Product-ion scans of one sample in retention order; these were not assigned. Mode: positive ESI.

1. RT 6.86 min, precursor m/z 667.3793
(104.9956 : 43);
(132.9826 : 121);
(144.9782 : 42);
(162.9969 : 43);
(165.0858 : 84);
(174.9958 : 63);
(205.0104 : 48);
(221.0080 : 55);
(222.9751 : 43);
(223.0202 : 132);
(333.2236 : 93);
(334.2493 : 93);
(355.2014 : 48);
(357.2425 : 65);
(468.3556 : 87);
(622.0190 : 53);
(664.4699 : 56);
(667.3723 : 1000)

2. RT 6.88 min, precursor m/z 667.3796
(158.9788 : 46);
(159.0058 : 59);
(175.0013 : 59);
(184.0710 : 97);
(223.0184 : 93);
(233.0804 : 49);
(245.0924 : 51);
(303.0958 : 55);
(329.2083 : 48);
(333.2437 : 79);
(347.0990 : 47);
(355.1996 : 71);
(357.2363 : 241);
(358.2259 : 77);
(492.3665 : 67);
(622.0079 : 69);
(665.4229 : 57);
(667.3803 : 1000)

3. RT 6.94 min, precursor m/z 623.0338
(165.0912 : 254);
(287.9468 : 79);
(289.9410 : 134);
(291.9424 : 74);
(331.9514 : 102);
(351.9618 : 105);
(393.9674 : 255);
(411.9752 : 69);
(413.9778 : 181);
(415.9743 : 242);
(455.9889 : 217);
(457.9819 : 89);
(475.9956 : 138);
(477.9873 : 350);
(540.0040 : 991);
(540.9904 : 88);
(558.0193 : 415);
(623.0311 : 1000)

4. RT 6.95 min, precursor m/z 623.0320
(165.0896 : 240);
(289.9417 : 89);
(290.9327 : 70);
(331.9556 : 185);
(351.9600 : 83);
(353.9565 : 76);
(393.9690 : 291);
(395.9638 : 70);
(413.9751 : 158);
(415.9663 : 184);
(455.9858 : 294);
(457.9864 : 82);
(475.9934 : 281);
(477.9929 : 498);
(540.0068 : 1000);
(541.0107 : 126);
(558.0172 : 410);
(623.0317 : 945)

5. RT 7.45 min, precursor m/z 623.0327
(289.9331 : 50);
(289.9487 : 65);
(329.9457 : 56);
(331.9567 : 108);
(351.9573 : 80);
(393.9655 : 187);
(413.9768 : 149);
(415.9671 : 132);
(455.9835 : 242);
(475.9902 : 184);
(477.9892 : 367);
(478.9908 : 56);
(496.0089 : 57);
(540.0047 : 1000);
(541.0077 : 172);
(558.0120 : 293);
(559.0139 : 78);
(623.0311 : 879)

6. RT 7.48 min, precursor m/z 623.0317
(287.9456 : 87);
(289.9425 : 82);
(331.9518 : 119);
(351.9595 : 64);
(353.9502 : 75);
(393.9682 : 234);
(413.9666 : 82);
(415.9606 : 106);
(455.9913 : 192);
(457.9820 : 66);
(475.9937 : 212);
(477.9875 : 368);
(478.9683 : 74);
(540.0071 : 1000);
(541.0038 : 115);
(558.0186 : 282);
(559.0127 : 71);
(623.0293 : 911)

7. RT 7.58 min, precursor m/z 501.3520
(111.1118 : 29);
(147.1117 : 40);
(164.1540 : 30);
(217.0854 : 31);
(345.2979 : 31);
(364.1407 : 50);
(364.1629 : 54);
(441.3273 : 31);
(447.1974 : 32);
(490.2656 : 30);
(499.3792 : 38);
(501.3523 : 1000)

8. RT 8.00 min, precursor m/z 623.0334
(269.9356 : 93);
(289.9381 : 72);
(331.9455 : 151);
(351.9603 : 64);
(373.9625 : 64);
(393.9673 : 218);
(413.9783 : 189);
(415.9738 : 154);
(455.9842 : 138);
(457.9889 : 62);
(475.9919 : 143);
(477.9883 : 392);
(539.9180 : 76);
(540.0037 : 1000);
(540.9819 : 128);
(541.0126 : 146);
(558.0131 : 304);
(623.0302 : 765)

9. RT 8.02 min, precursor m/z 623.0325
(289.9482 : 66);
(290.9221 : 68);
(329.9600 : 69);
(331.9507 : 126);
(351.9526 : 64);
(393.9687 : 248);
(413.9755 : 123);
(415.9717 : 150);
(455.9806 : 222);
(457.9920 : 74);
(475.9941 : 230);
(477.9783 : 297);
(496.0058 : 61);
(539.9175 : 85);
(540.0057 : 1000);
(541.0095 : 117);
(558.0170 : 268);
(623.0262 : 768)

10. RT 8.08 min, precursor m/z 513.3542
(108.0121 : 61);
(189.0885 : 47);
(256.2660 : 47);
(513.3514 : 1000)

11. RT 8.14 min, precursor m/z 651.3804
(104.9920 : 38);
(116.9935 : 52);
(131.9827 : 31);
(132.9870 : 88);
(135.0037 : 43);
(158.9735 : 29);
(159.0033 : 50);
(160.9828 : 30);
(174.9934 : 26);
(193.0108 : 31);
(205.0073 : 73);
(221.0045 : 105);
(223.0186 : 180);
(224.0272 : 36);
(385.0780 : 26);
(452.3581 : 59);
(453.3763 : 27);
(651.3814 : 1000)

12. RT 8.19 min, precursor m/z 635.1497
(134.9989 : 52);
(158.9626 : 59);
(199.0226 : 73);
(226.9513 : 205);
(264.2352 : 48);
(283.2681 : 95);
(290.1981 : 47);
(302.1615 : 50);
(311.2846 : 53);
(632.9658 : 47);
(633.1488 : 1000);
(633.4161 : 75);
(633.4827 : 44);
(635.1432 : 365)

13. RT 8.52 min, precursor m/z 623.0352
(200.9490 : 93);
(226.9530 : 104);
(245.9397 : 71);
(331.9623 : 70);
(333.9560 : 73);
(351.9549 : 144);
(393.9695 : 167);
(413.9761 : 82);
(415.9715 : 125);
(455.9846 : 144);
(457.9783 : 115);
(475.9978 : 272);
(477.9828 : 367);
(539.9055 : 123);
(539.9388 : 167);
(540.0050 : 1000);
(541.0128 : 133);
(558.0146 : 257)

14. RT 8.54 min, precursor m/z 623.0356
(216.9180 : 98);
(226.9549 : 159);
(287.9503 : 112);
(291.9355 : 98);
(331.9538 : 277);
(351.9615 : 131);
(393.9622 : 239);
(413.9806 : 328);
(415.9735 : 257);
(455.9992 : 264);
(475.9549 : 148);
(476.0026 : 174);
(477.9885 : 420);
(540.0062 : 1000);
(541.0055 : 138);
(558.0182 : 362);
(559.0265 : 99);
(623.0324 : 896)

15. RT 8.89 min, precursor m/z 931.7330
(158.9663 : 39);
(200.9439 : 89);
(216.9278 : 44);
(226.9530 : 164);
(394.8888 : 33);
(420.9030 : 32);
(469.3470 : 34);
(469.3774 : 56);
(470.3595 : 42);
(485.2898 : 103);
(485.3604 : 1000);
(486.3579 : 293);
(487.3737 : 80);
(488.8774 : 33)

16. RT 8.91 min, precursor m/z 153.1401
(96.0657 : 429);
(97.0720 : 424);
(98.0727 : 340);
(110.0692 : 355);
(125.1119 : 1000)

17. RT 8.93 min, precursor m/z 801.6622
(146.9722 : 34);
(158.9741 : 53);
(184.0735 : 1000);
(185.0774 : 39);
(200.9494 : 186);
(216.9083 : 41);
(223.1126 : 36);
(226.9533 : 222);
(248.8891 : 40);
(326.9165 : 45);
(469.3383 : 31);
(799.4614 : 35)

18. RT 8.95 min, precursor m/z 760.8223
(124.9985 : 68);
(155.9527 : 52);
(158.9625 : 102);
(184.0727 : 1000);
(200.9559 : 210);
(216.9211 : 316);
(218.9183 : 135);
(226.9531 : 933);
(270.9703 : 74);
(286.9471 : 63);
(294.9388 : 84);
(301.2264 : 49);
(342.8182 : 54);
(352.7979 : 68);
(352.8908 : 179);
(352.9205 : 66);
(420.8527 : 98);
(488.9549 : 50)

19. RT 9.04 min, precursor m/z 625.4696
(135.0005 : 57);
(158.9629 : 129);
(184.8895 : 57);
(200.9525 : 125);
(216.9210 : 245);
(218.9219 : 96);
(226.9532 : 248);
(283.2511 : 59);
(330.2164 : 100);
(354.9469 : 44);
(393.9580 : 54);
(475.9774 : 77);
(477.9796 : 78);
(539.9611 : 67);
(540.0093 : 101);
(621.9045 : 78);
(622.0254 : 1000);
(623.0240 : 304)

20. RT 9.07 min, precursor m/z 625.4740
(158.9655 : 326);
(200.9548 : 223);
(216.9252 : 366);
(226.9511 : 409);
(259.2052 : 80);
(329.9594 : 95);
(330.2118 : 186);
(415.9751 : 82);
(455.9825 : 103);
(475.9952 : 106);
(540.0043 : 186);
(558.0228 : 94);
(622.0238 : 1000);
(623.0223 : 295);
(623.3598 : 108);
(623.4573 : 141);
(623.5308 : 82);
(625.4740 : 347)

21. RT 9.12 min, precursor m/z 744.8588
(135.0069 : 124);
(140.0653 : 49);
(184.0722 : 114);
(200.9517 : 1000);
(216.9261 : 250);
(218.9134 : 96);
(226.9507 : 259);
(255.9426 : 49);
(270.9371 : 52);
(270.9839 : 156);
(327.2429 : 57);
(336.8723 : 76);
(336.9189 : 273);
(355.8162 : 48);
(396.8902 : 52);
(404.9202 : 47);
(472.9101 : 86);
(741.5832 : 71)

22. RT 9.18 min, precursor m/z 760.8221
(158.9620 : 178);
(184.0444 : 69);
(184.0715 : 473);
(200.9525 : 139);
(216.8689 : 64);
(216.9216 : 537);
(218.9202 : 220);
(226.8914 : 58);
(226.9496 : 1000);
(270.9679 : 65);
(294.9261 : 59);
(352.8886 : 193);
(362.9257 : 75);
(420.8747 : 121);
(422.8921 : 98);
(489.7472 : 62);
(626.4885 : 81);
(627.4933 : 66)

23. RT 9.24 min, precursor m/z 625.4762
(158.9647 : 242);
(189.1259 : 105);
(200.9497 : 90);
(216.9189 : 271);
(218.9208 : 95);
(219.1359 : 84);
(226.9491 : 461);
(233.1447 : 74);
(247.1285 : 69);
(330.2141 : 65);
(332.2220 : 179);
(455.9864 : 95);
(477.9979 : 87);
(539.9938 : 217);
(541.0159 : 84);
(622.0286 : 1000);
(623.0321 : 378);
(625.4810 : 509)

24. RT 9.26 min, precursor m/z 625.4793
(158.9684 : 273);
(189.1309 : 75);
(190.1288 : 55);
(200.9488 : 69);
(216.9217 : 416);
(218.9203 : 133);
(219.1286 : 64);
(226.9520 : 329);
(233.1544 : 73);
(261.1457 : 58);
(275.1597 : 60);
(332.2257 : 121);
(539.9539 : 77);
(540.0057 : 106);
(622.0324 : 1000);
(623.0060 : 136);
(623.0363 : 181);
(625.4725 : 300)

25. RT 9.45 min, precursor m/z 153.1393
(111.0598 : 41);
(153.1397 : 1000)

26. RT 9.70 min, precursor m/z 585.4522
(107.9547 : 49);
(200.9532 : 156);
(216.8966 : 85);
(226.9531 : 162);
(244.9711 : 68);
(333.1854 : 55);
(383.1354 : 50);
(529.2171 : 49);
(530.3864 : 72);
(570.4868 : 69);
(583.4304 : 48);
(585.4531 : 1000)

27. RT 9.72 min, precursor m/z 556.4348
(114.0570 : 64);
(128.0706 : 676);
(129.0760 : 38);
(158.9079 : 31);
(158.9653 : 300);
(165.0916 : 1000);
(166.0906 : 92);
(191.1066 : 33);
(205.1096 : 41);
(205.1272 : 46);
(216.9236 : 287);
(218.9165 : 75);
(226.9534 : 243);
(227.9579 : 37);
(553.4166 : 53)

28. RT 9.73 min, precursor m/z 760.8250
(158.9414 : 41);
(158.9643 : 277);
(184.0753 : 70);
(216.9228 : 620);
(218.9180 : 109);
(226.9507 : 1000);
(227.9328 : 55);
(294.9070 : 40);
(321.1319 : 47);
(326.8986 : 43);
(352.8987 : 158);
(354.8935 : 78);
(362.9258 : 42);
(420.8922 : 126);
(422.8824 : 63);
(430.9081 : 46);
(556.8450 : 44);
(757.5699 : 38)

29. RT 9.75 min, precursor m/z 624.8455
(135.0025 : 59);
(158.9638 : 248);
(176.0379 : 43);
(200.9507 : 91);
(204.9733 : 38);
(216.9236 : 427);
(218.9186 : 117);
(226.9506 : 388);
(294.9482 : 38);
(331.9569 : 61);
(349.9665 : 43);
(393.9662 : 98);
(415.9731 : 40);
(477.9912 : 98);
(540.0092 : 119);
(558.0165 : 83);
(622.0252 : 1000);
(623.0264 : 156)

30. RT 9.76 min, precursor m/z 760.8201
(135.0014 : 95);
(158.9656 : 220);
(184.0730 : 84);
(200.9464 : 85);
(216.9240 : 555);
(218.8882 : 52);
(218.9195 : 251);
(226.9499 : 1000);
(227.9521 : 76);
(270.9705 : 60);
(284.8947 : 65);
(284.9193 : 55);
(294.9345 : 63);
(352.8848 : 151);
(354.8938 : 100);
(362.9270 : 49);
(420.8743 : 55);
(430.9128 : 44)

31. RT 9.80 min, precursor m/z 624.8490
(158.9639 : 249);
(200.9546 : 80);
(216.9227 : 479);
(226.9516 : 529);
(284.9090 : 43);
(292.9255 : 59);
(413.9856 : 48);
(415.9821 : 48);
(455.9967 : 47);
(475.9801 : 40);
(477.9523 : 73);
(477.9855 : 96);
(540.0020 : 194);
(541.0117 : 58);
(558.0072 : 60);
(621.9023 : 47);
(622.0320 : 1000);
(623.0240 : 199)

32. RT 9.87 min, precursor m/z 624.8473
(135.0044 : 81);
(158.9627 : 301);
(204.1001 : 118);
(216.9234 : 525);
(218.1128 : 147);
(218.9180 : 111);
(226.9499 : 560);
(232.1260 : 65);
(352.8913 : 87);
(393.9564 : 109);
(414.9388 : 67);
(475.9996 : 111);
(477.9884 : 80);
(539.9923 : 212);
(540.9935 : 76);
(621.9059 : 80);
(622.0309 : 1000);
(623.0233 : 223)

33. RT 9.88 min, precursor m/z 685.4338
(216.9230 : 6);
(685.4341 : 1000)

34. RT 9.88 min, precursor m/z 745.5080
(135.0001 : 200);
(158.9592 : 123);
(200.9156 : 82);
(200.9516 : 1000);
(216.9217 : 202);
(218.9181 : 61);
(226.9477 : 320);
(242.0645 : 59);
(243.9461 : 74);
(268.9391 : 70);
(270.9793 : 432);
(271.9741 : 68);
(336.9313 : 277);
(338.9622 : 60);
(352.8803 : 60);
(404.9011 : 100);
(685.4368 : 211);
(686.4341 : 79)

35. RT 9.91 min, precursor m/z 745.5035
(134.0119 : 62);
(135.0039 : 301);
(200.9524 : 1000);
(202.9869 : 58);
(204.9832 : 84);
(216.9193 : 155);
(226.9491 : 443);
(232.9075 : 66);
(270.9369 : 81);
(270.9757 : 529);
(271.9809 : 69);
(336.7926 : 61);
(336.8801 : 65);
(336.9293 : 414);
(404.9167 : 87);
(472.8467 : 62);
(685.4125 : 90);
(687.3762 : 61)

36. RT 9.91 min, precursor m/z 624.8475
(158.9662 : 316);
(162.0458 : 44);
(200.9479 : 62);
(216.9206 : 471);
(217.9294 : 46);
(218.1261 : 43);
(218.9224 : 195);
(226.9507 : 730);
(232.1173 : 45);
(393.9725 : 86);
(455.9973 : 50);
(477.9828 : 59);
(540.0114 : 131);
(610.4201 : 58);
(621.7469 : 44);
(621.8804 : 49);
(622.0289 : 1000);
(623.0317 : 214)

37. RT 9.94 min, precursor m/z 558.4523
(135.0049 : 42);
(151.0727 : 26);
(158.9635 : 257);
(162.0486 : 42);
(177.0832 : 24);
(200.9520 : 100);
(203.1125 : 53);
(216.9239 : 227);
(218.9220 : 40);
(226.9492 : 265);
(232.1294 : 83);
(280.1469 : 41);
(292.1510 : 124);
(498.3635 : 36);
(498.4265 : 106);
(499.4186 : 60);
(555.5856 : 22);
(558.4514 : 1000)

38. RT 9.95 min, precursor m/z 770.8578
(158.9637 : 191);
(200.9626 : 33);
(216.9233 : 32);
(218.9262 : 34);
(226.9499 : 1000);
(227.9491 : 80);
(294.9397 : 56);
(362.9185 : 171);
(430.9052 : 52)

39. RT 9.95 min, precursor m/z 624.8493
(158.9676 : 290);
(200.9531 : 57);
(216.9242 : 559);
(218.9184 : 159);
(226.9509 : 384);
(272.9084 : 44);
(287.9624 : 44);
(349.9674 : 57);
(393.9671 : 87);
(413.9714 : 46);
(455.9836 : 60);
(475.9945 : 48);
(477.9290 : 62);
(477.9956 : 118);
(540.0076 : 277);
(622.0266 : 1000);
(622.9015 : 43);
(623.0339 : 362)

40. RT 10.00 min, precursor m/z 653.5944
(158.9422 : 74);
(158.9659 : 132);
(174.9522 : 57);
(176.0659 : 111);
(200.9533 : 195);
(216.9243 : 55);
(226.9211 : 70);
(226.9525 : 566);
(242.9122 : 80);
(243.9398 : 83);
(244.9600 : 150);
(256.9092 : 54);
(312.0444 : 59);
(314.9983 : 57);
(336.9211 : 54);
(362.9280 : 71);
(588.5129 : 189);
(653.5965 : 1000)

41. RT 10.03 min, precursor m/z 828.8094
(135.0051 : 80);
(158.9654 : 322);
(200.9568 : 95);
(216.9207 : 505);
(218.9164 : 89);
(226.8985 : 63);
(226.9480 : 1000);
(270.9675 : 64);
(294.9393 : 64);
(336.9327 : 55);
(352.8928 : 302);
(354.8491 : 59);
(354.9112 : 57);
(362.9166 : 142);
(420.8827 : 163);
(430.9138 : 85);
(488.8517 : 73);
(490.8465 : 67)

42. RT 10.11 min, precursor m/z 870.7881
(135.0052 : 134);
(158.9623 : 312);
(200.9497 : 151);
(216.9223 : 151);
(218.9214 : 122);
(226.9503 : 1000);
(268.9455 : 56);
(270.9771 : 382);
(324.0019 : 53);
(326.0291 : 57);
(326.8931 : 69);
(336.9111 : 83);
(362.9277 : 339);
(394.8752 : 156);
(405.8899 : 57);
(430.9031 : 97);
(460.8712 : 60);
(464.9231 : 65)

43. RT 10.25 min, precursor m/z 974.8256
(135.0038 : 123);
(158.9669 : 113);
(200.9537 : 85);
(216.9088 : 46);
(226.9513 : 1000);
(227.9512 : 45);
(229.0051 : 60);
(270.9696 : 135);
(294.9405 : 158);
(298.0123 : 49);
(352.8947 : 82);
(362.9277 : 696);
(363.9215 : 57);
(430.8404 : 101);
(430.9153 : 304);
(431.9220 : 75);
(498.9060 : 239);
(566.8773 : 53)

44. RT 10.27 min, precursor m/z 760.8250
(158.9615 : 185);
(184.0749 : 50);
(200.9531 : 119);
(216.9217 : 364);
(218.9202 : 76);
(226.8775 : 31);
(226.9523 : 1000);
(270.9675 : 36);
(284.9169 : 53);
(294.9299 : 51);
(336.9236 : 38);
(352.8951 : 124);
(354.8889 : 54);
(362.9275 : 73);
(420.8550 : 30);
(420.8858 : 47);
(430.9241 : 31)

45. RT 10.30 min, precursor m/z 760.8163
(158.9641 : 246);
(176.0663 : 48);
(184.0719 : 84);
(200.9499 : 46);
(216.9200 : 389);
(218.9229 : 252);
(219.9198 : 42);
(226.9508 : 1000);
(227.9625 : 51);
(284.9139 : 41);
(294.9272 : 65);
(352.8991 : 206);
(354.9052 : 67);
(362.9192 : 97);
(420.8781 : 63);
(421.2232 : 41);
(422.8731 : 61);
(430.9278 : 42)

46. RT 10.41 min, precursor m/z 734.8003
(135.0044 : 115);
(158.9656 : 367);
(158.9964 : 60);
(200.9331 : 75);
(200.9583 : 152);
(226.9502 : 1000);
(227.9181 : 63);
(227.9547 : 64);
(228.9508 : 94);
(260.9577 : 99);
(270.9780 : 178);
(294.9362 : 158);
(326.9065 : 62);
(342.9052 : 72);
(362.9175 : 161);
(393.8832 : 66);
(422.8849 : 73);
(430.8976 : 60)

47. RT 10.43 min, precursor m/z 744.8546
(135.0033 : 270);
(158.9670 : 164);
(176.0760 : 43);
(200.9520 : 1000);
(216.9221 : 50);
(218.9206 : 58);
(226.9492 : 401);
(268.9409 : 42);
(269.9947 : 42);
(270.9769 : 334);
(294.9337 : 61);
(312.0267 : 52);
(336.9213 : 267);
(337.9165 : 46);
(338.9702 : 59);
(404.8950 : 79);
(472.9127 : 50);
(600.8432 : 45)

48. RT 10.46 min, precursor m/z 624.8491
(158.9626 : 482);
(200.9534 : 127);
(216.9196 : 425);
(218.9154 : 167);
(226.9032 : 79);
(226.9485 : 622);
(284.9133 : 103);
(294.9338 : 76);
(352.8975 : 100);
(354.8885 : 69);
(393.9772 : 65);
(475.9949 : 99);
(477.9845 : 104);
(540.0067 : 222);
(540.9818 : 66);
(557.9692 : 64);
(622.0306 : 1000);
(623.0265 : 161)

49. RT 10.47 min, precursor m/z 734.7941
(135.0017 : 83);
(158.9689 : 127);
(176.0639 : 76);
(200.9479 : 249);
(216.9186 : 92);
(226.9098 : 178);
(226.9536 : 1000);
(227.9579 : 76);
(260.9451 : 63);
(270.9795 : 297);
(294.9282 : 69);
(310.9438 : 57);
(325.1985 : 65);
(326.8979 : 117);
(327.9049 : 70);
(362.9249 : 122);
(392.8538 : 60);
(420.8885 : 85)

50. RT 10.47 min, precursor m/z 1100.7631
(134.9945 : 86);
(158.9613 : 286);
(216.9182 : 91);
(226.9506 : 1000);
(268.9496 : 117);
(294.9347 : 124);
(310.9323 : 101);
(352.8878 : 169);
(362.9345 : 155);
(420.8879 : 398);
(430.9183 : 185);
(472.9027 : 106);
(488.8941 : 91);
(489.8873 : 92);
(498.8690 : 125);
(556.8291 : 120);
(624.8427 : 97);
(692.8269 : 87)

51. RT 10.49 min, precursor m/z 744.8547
(135.0023 : 347);
(158.9646 : 275);
(200.9506 : 1000);
(216.9330 : 99);
(226.9505 : 429);
(233.0400 : 50);
(269.9632 : 50);
(270.9769 : 427);
(272.0362 : 49);
(336.8704 : 52);
(336.9191 : 369);
(362.9191 : 79);
(404.9126 : 83);
(406.9436 : 54);
(448.9202 : 60);
(505.9073 : 55);
(678.5544 : 64);
(678.6121 : 57)

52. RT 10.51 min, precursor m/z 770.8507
(158.9666 : 131);
(226.9499 : 1000);
(227.9565 : 50);
(294.9409 : 58);
(362.9222 : 121);
(430.9125 : 65)

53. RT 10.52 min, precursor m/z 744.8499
(132.9847 : 46);
(135.0014 : 256);
(135.0224 : 58);
(158.9632 : 111);
(200.9510 : 1000);
(218.8916 : 46);
(226.9070 : 53);
(226.9483 : 282);
(270.9766 : 445);
(336.9266 : 169);
(336.9948 : 44);
(337.9358 : 63);
(352.8997 : 37);
(354.8996 : 37);
(362.9192 : 50);
(404.9245 : 49);
(678.5287 : 42);
(678.5844 : 56)

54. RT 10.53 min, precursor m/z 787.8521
(135.0052 : 180);
(158.9633 : 246);
(176.0670 : 70);
(184.0705 : 214);
(187.0414 : 99);
(200.9527 : 247);
(216.9200 : 90);
(226.9500 : 1000);
(243.9324 : 247);
(244.9752 : 129);
(270.9854 : 188);
(298.0231 : 80);
(311.9410 : 88);
(362.9259 : 70);
(379.9193 : 70);
(380.9375 : 97);
(446.9062 : 71);
(509.9352 : 74)

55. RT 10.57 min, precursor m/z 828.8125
(158.9643 : 229);
(200.9467 : 119);
(216.8814 : 92);
(216.9201 : 383);
(218.9198 : 60);
(226.9513 : 1000);
(270.9793 : 103);
(294.9168 : 64);
(336.9279 : 65);
(352.8959 : 268);
(353.0549 : 61);
(354.9001 : 108);
(362.9226 : 171);
(367.1110 : 54);
(420.8849 : 187);
(421.2226 : 73);
(488.8812 : 84);
(690.6217 : 58)

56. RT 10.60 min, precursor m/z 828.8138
(158.9651 : 105);
(200.9304 : 51);
(200.9528 : 114);
(216.9242 : 333);
(218.9174 : 75);
(226.9506 : 1000);
(227.9495 : 64);
(270.9788 : 67);
(284.8985 : 60);
(294.9353 : 86);
(352.8934 : 261);
(354.8968 : 51);
(362.9185 : 84);
(404.9185 : 73);
(420.8694 : 85);
(422.8925 : 71);
(430.9149 : 66);
(488.8645 : 90)

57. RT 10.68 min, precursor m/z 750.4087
(135.0032 : 219);
(158.9619 : 177);
(200.9564 : 130);
(216.9169 : 160);
(226.9473 : 280);
(270.9748 : 252);
(271.9841 : 116);
(272.0319 : 82);
(272.9801 : 67);
(430.9225 : 104);
(616.5408 : 67);
(617.5571 : 85);
(709.3776 : 1000);
(710.3773 : 676);
(711.2499 : 87);
(711.3793 : 831);
(712.3765 : 169);
(750.3981 : 72)

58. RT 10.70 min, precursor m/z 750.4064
(135.0021 : 117);
(158.9621 : 197);
(174.9550 : 63);
(200.9558 : 148);
(203.9939 : 68);
(216.9171 : 178);
(218.9261 : 81);
(226.9512 : 461);
(243.9344 : 93);
(270.9753 : 358);
(362.9171 : 81);
(709.2297 : 101);
(709.3819 : 1000);
(710.3774 : 414);
(711.2255 : 69);
(711.3723 : 745);
(712.3453 : 110);
(712.3842 : 130)

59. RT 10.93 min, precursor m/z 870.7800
(158.9628 : 183);
(167.0185 : 49);
(174.9484 : 54);
(176.0638 : 46);
(200.9563 : 135);
(226.9514 : 1000);
(270.9715 : 144);
(294.9462 : 78);
(362.9243 : 241);
(392.8743 : 62);
(396.8721 : 50);
(430.9046 : 194);
(460.8620 : 58);
(463.1986 : 52);
(528.8615 : 49);
(868.7109 : 80)

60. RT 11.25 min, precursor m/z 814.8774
(135.0030 : 415);
(158.9630 : 212);
(184.0755 : 172);
(200.9448 : 224);
(226.9507 : 519);
(268.9307 : 62);
(269.9876 : 84);
(270.9420 : 154);
(270.9780 : 1000);
(272.9926 : 86);
(294.9433 : 98);
(308.9472 : 59);
(338.9654 : 154);
(342.0083 : 64);
(362.9188 : 138);
(404.8860 : 87);
(406.9308 : 84);
(533.8491 : 60)

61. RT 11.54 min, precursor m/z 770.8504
(158.9630 : 202);
(226.9498 : 1000);
(227.9519 : 38);
(294.9358 : 91);
(362.9239 : 150);
(430.9138 : 76)

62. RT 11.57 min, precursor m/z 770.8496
(158.9615 : 164);
(226.9492 : 1000);
(294.9333 : 65);
(298.0192 : 31);
(362.9236 : 126);
(430.9103 : 77)

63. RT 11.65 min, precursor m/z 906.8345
(158.9593 : 79);
(226.9507 : 1000);
(227.9536 : 54);
(294.9398 : 131);
(362.9277 : 490);
(363.9207 : 35);
(430.9133 : 281);
(498.9063 : 56);
(566.8881 : 41)

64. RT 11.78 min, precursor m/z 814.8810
(135.0041 : 290);
(158.9652 : 84);
(184.0689 : 320);
(200.9562 : 309);
(202.9986 : 60);
(226.9514 : 284);
(227.9580 : 71);
(269.9963 : 109);
(270.9761 : 1000);
(273.0162 : 64);
(294.9226 : 69);
(336.9257 : 81);
(338.9663 : 93);
(355.8885 : 73);
(406.9629 : 134);
(407.9402 : 62);
(474.9363 : 100);
(477.9146 : 62)

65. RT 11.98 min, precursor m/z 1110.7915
(158.9639 : 126);
(202.9838 : 43);
(226.8786 : 94);
(226.9512 : 1000);
(270.9711 : 39);
(294.9334 : 150);
(299.1250 : 39);
(362.9227 : 526);
(364.9327 : 44);
(430.9078 : 593);
(498.8940 : 240);
(566.8856 : 181);
(567.8944 : 53);
(634.8165 : 120);
(634.8735 : 101);
(702.8606 : 86);
(770.8549 : 49);
(845.1138 : 42)

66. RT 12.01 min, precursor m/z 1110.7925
(134.0228 : 64);
(158.9642 : 168);
(226.9510 : 1000);
(270.9675 : 65);
(294.9285 : 134);
(362.8438 : 109);
(362.9215 : 540);
(430.9154 : 939);
(431.9149 : 70);
(483.8866 : 70);
(498.9006 : 438);
(566.8884 : 260);
(634.8645 : 225);
(702.8461 : 90);
(702.8780 : 117);
(706.8218 : 63);
(770.8330 : 79);
(838.8124 : 78)

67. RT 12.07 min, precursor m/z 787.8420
(158.9597 : 156);
(176.0654 : 130);
(184.0703 : 84);
(200.9518 : 130);
(216.9226 : 94);
(218.9209 : 79);
(226.9510 : 1000);
(243.9429 : 292);
(270.9454 : 84);
(270.9699 : 122);
(294.9463 : 102);
(311.9365 : 115);
(312.0423 : 121);
(336.9204 : 102);
(362.9027 : 88);
(379.9060 : 223);
(447.8833 : 92);
(498.9084 : 88)

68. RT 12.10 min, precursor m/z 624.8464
(158.9658 : 241);
(177.0184 : 42);
(200.9551 : 137);
(216.9215 : 233);
(218.9170 : 62);
(226.9442 : 200);
(269.9494 : 36);
(284.9160 : 39);
(393.9767 : 62);
(415.9789 : 53);
(456.0011 : 42);
(477.9843 : 41);
(539.9267 : 53);
(540.0123 : 99);
(557.9873 : 38);
(621.9131 : 77);
(622.0284 : 1000);
(623.0300 : 103)

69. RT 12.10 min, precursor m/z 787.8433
(158.9676 : 406);
(176.0636 : 80);
(184.0726 : 199);
(200.9372 : 83);
(216.9207 : 124);
(226.9499 : 1000);
(242.9435 : 71);
(243.9414 : 181);
(244.9695 : 116);
(270.9778 : 191);
(310.9094 : 73);
(362.9215 : 154);
(378.9036 : 92);
(379.9201 : 189);
(380.9502 : 117);
(430.8958 : 83);
(430.9202 : 95);
(447.9053 : 81)

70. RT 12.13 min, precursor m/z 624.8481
(158.9659 : 163);
(200.9169 : 55);
(200.9530 : 151);
(216.9251 : 344);
(218.9155 : 77);
(226.9515 : 349);
(294.9391 : 44);
(331.9485 : 42);
(393.9341 : 42);
(393.9642 : 42);
(455.9841 : 42);
(539.9955 : 151);
(557.9886 : 82);
(558.0255 : 60);
(621.8837 : 79);
(622.0295 : 1000);
(623.0068 : 102);
(623.0479 : 153)

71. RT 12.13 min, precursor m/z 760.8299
(135.0041 : 42);
(158.9645 : 243);
(174.9506 : 42);
(184.0735 : 97);
(200.9517 : 253);
(216.9252 : 447);
(218.9148 : 138);
(226.9535 : 1000);
(228.9543 : 37);
(265.9437 : 38);
(270.9781 : 73);
(294.9321 : 74);
(336.9320 : 66);
(352.8904 : 138);
(354.8807 : 56);
(362.9261 : 61);
(420.8933 : 70);
(421.8900 : 68)

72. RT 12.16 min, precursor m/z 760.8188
(158.9657 : 184);
(184.0256 : 71);
(184.0712 : 452);
(200.9541 : 427);
(216.8862 : 104);
(216.9247 : 611);
(218.9135 : 109);
(226.8908 : 58);
(226.9528 : 1000);
(294.9394 : 87);
(336.9247 : 66);
(352.8916 : 111);
(353.9017 : 66);
(354.9046 : 84);
(362.9287 : 66);
(404.9032 : 58);
(421.9014 : 58);
(422.8871 : 72)

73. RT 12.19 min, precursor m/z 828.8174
(158.9614 : 188);
(184.0782 : 85);
(200.9503 : 299);
(216.8913 : 52);
(216.9231 : 337);
(218.9149 : 111);
(226.9043 : 51);
(226.9517 : 1000);
(227.9478 : 48);
(294.9348 : 62);
(336.9303 : 112);
(352.8979 : 242);
(362.9169 : 83);
(420.8751 : 139);
(422.8958 : 98);
(430.8979 : 61);
(540.8778 : 99);
(826.5085 : 48)

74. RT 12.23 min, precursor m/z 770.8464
(158.9621 : 165);
(226.9489 : 1000);
(227.9505 : 39);
(294.9342 : 49);
(362.9246 : 177);
(430.9085 : 116)

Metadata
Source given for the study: animalia
Instrument: maXis
Preparation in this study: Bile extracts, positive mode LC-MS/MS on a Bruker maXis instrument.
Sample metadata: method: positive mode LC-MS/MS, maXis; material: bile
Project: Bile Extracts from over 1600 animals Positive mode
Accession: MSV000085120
